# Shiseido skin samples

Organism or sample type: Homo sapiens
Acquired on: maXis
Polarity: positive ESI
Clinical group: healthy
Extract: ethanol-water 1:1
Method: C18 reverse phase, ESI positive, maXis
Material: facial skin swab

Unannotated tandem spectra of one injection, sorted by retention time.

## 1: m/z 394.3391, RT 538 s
mz,intensity
134.096,17
158.961,17
226.956,17
238.099,22
250.156,28
251.165,34
314.194,24
322.220,16
322.251,100
323.257,56
351.049,14

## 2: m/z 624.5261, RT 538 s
mz,intensity
133.084,22
134.088,23
177.105,19
188.907,26
190.894,17
219.121,20
221.141,20
241.934,21
253.268,19
284.186,19
287.140,21
309.994,23
327.203,100
333.196,19
449.351,24
557.022,20
586.472,20
607.503,37
608.521,41
622.023,45
622.319,23
622.720,18

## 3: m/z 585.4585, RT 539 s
mz,intensity
103.070,56
178.116,43
227.200,55
249.105,60
250.884,82
251.163,48
251.965,100
255.224,56
264.828,58
283.255,44
298.171,83
327.193,40
349.215,69
350.191,84
364.133,43
384.847,61
396.271,43
557.261,79
565.429,52
568.437,44
581.794,44
583.463,55

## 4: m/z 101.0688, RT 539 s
mz,intensity
100.076,15
101.070,100

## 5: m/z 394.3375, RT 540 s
mz,intensity
91.870,18
133.928,43
134.097,33
158.959,100
162.907,54
197.182,51
224.973,37
226.947,52
322.259,45
348.989,27
375.813,45

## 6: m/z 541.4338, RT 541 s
mz,intensity
202.055,23
282.279,49
283.278,100
284.281,30
285.247,19
300.308,81
301.152,15
307.254,19
320.675,20
360.164,32
402.742,17
404.968,26
407.997,29
422.255,15
455.961,12
498.846,12
500.980,32
507.936,20
525.423,27
537.524,32
538.531,93
539.535,52

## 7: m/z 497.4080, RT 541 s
mz,intensity
158.963,7
162.903,10
244.849,9
271.254,11
282.810,9
284.804,19
286.817,9
302.825,6
310.981,5
312.959,11
335.145,12
351.293,7
450.760,8
459.410,8
464.688,7
474.826,9
475.997,6
481.303,13
497.411,100

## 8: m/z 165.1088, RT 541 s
mz,intensity
106.902,26
124.085,31
125.080,15
148.082,25
165.111,100

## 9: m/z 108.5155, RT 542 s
mz,intensity
99.512,100

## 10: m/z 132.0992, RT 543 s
mz,intensity
86.092,100
98.959,38
100.076,14
118.967,55

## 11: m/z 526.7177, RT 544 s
mz,intensity
190.899,100
190.938,29
191.084,20
191.900,11
208.912,34
212.251,23
218.964,23
227.914,17
258.884,18
299.299,10
320.331,7
419.015,19
461.063,29
510.705,10
524.423,11

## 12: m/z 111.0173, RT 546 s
mz,intensity
99.512,44
100.508,3
108.516,100
109.513,34
